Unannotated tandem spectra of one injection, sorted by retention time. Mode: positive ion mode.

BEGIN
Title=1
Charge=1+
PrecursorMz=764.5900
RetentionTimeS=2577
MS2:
• 184.072(100)
• 186.077(43)
• 185.076(41)
• 187.080(10)
END

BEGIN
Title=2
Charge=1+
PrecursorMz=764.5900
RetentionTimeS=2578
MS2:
• 184.014(100)
• 185.013(47)
• 186.005(47)
• 186.993(12)
• 623.521(8)
• 705.517(7)
END

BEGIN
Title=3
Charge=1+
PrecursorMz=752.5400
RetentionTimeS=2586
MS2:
• 391.286(100)
• 365.273(83)
• 364.254(64)
• 390.291(61)
• 392.297(58)
• 734.610(56)
• 366.269(42)
• 388.304(42)
• 389.303(32)
• 362.285(25)
• 387.313(20)
• 363.288(15)
• 611.590(14)
• 361.276(14)
END

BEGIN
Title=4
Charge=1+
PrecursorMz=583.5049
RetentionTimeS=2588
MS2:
• 279.239(100)
• 527.390(48)
• 565.542(31)
• 269.181(18)
• 491.508(16)
• 285.188(15)
• 203.139(9)
• 277.231(7)
• 509.511(7)
• 261.222(7)
• 267.203(6)
• 547.521(5)
• 287.204(5)
• 201.102(4)
• 271.177(4)
• 305.219(4)
• 170.998(3)
• 481.545(3)
• 297.235(3)
END

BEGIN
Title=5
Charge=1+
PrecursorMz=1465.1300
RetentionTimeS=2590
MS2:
• 760.618(100)
• 705.619(72)
• 761.643(59)
• 704.618(49)
• 943.720(40)
• 734.650(15)
• 944.805(13)
• 917.773(13)
• 774.638(12)
• 731.737(10)
• 775.725(10)
• 718.537(8)
• 1406.154(6)
• 719.641(6)
• 945.765(6)
• 730.743(6)
• 888.819(5)
• 735.656(5)
• 762.684(4)
END

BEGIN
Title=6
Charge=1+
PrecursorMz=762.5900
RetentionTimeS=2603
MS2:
• 184.072(100)
• 185.076(25)
• 186.077(10)
END

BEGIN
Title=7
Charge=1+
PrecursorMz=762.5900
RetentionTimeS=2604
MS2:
• 184.040(100)
• 185.029(29)
• 186.034(11)
END

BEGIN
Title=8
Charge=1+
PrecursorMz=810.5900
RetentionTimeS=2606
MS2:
• 184.029(100)
• 750.592(80)
• 751.577(46)
• 626.568(14)
• 627.583(7)
• 749.583(6)
• 625.576(5)
• 184.919(4)
END

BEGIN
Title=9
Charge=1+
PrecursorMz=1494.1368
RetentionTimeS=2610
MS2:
• 760.631(100)
• 734.567(83)
• 748.592(15)
• 774.665(14)
• 1435.208(6)
• 943.713(6)
• 917.680(6)
END

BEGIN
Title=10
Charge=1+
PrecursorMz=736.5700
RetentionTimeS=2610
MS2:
• 184.073(100)
• 185.076(26)
• 186.077(11)
END

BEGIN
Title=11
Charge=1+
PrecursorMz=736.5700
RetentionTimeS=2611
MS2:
• 184.021(100)
• 185.013(32)
• 185.992(12)
END

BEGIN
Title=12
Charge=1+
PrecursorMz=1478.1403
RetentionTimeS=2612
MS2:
• 718.609(100)
• 760.603(79)
• 744.641(23)
• 774.695(12)
• 734.579(12)
• 732.609(10)
• 761.624(9)
• 1419.207(8)
• 943.747(8)
• 786.705(8)
• 717.791(8)
• 692.593(7)
• 762.631(5)
• 716.668(4)
• 901.747(4)
END

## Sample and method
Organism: Homo sapiens
Instrument: LTQ Orbitrap Velos
Preparation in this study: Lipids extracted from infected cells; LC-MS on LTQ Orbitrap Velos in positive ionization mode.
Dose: MOI 5
Treatment: mock infection
Time: 48 h post-infection
Strain: 2B4
Method: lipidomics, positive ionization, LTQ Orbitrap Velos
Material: cells
Title: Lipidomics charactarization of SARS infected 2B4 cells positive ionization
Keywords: proteomics
Repository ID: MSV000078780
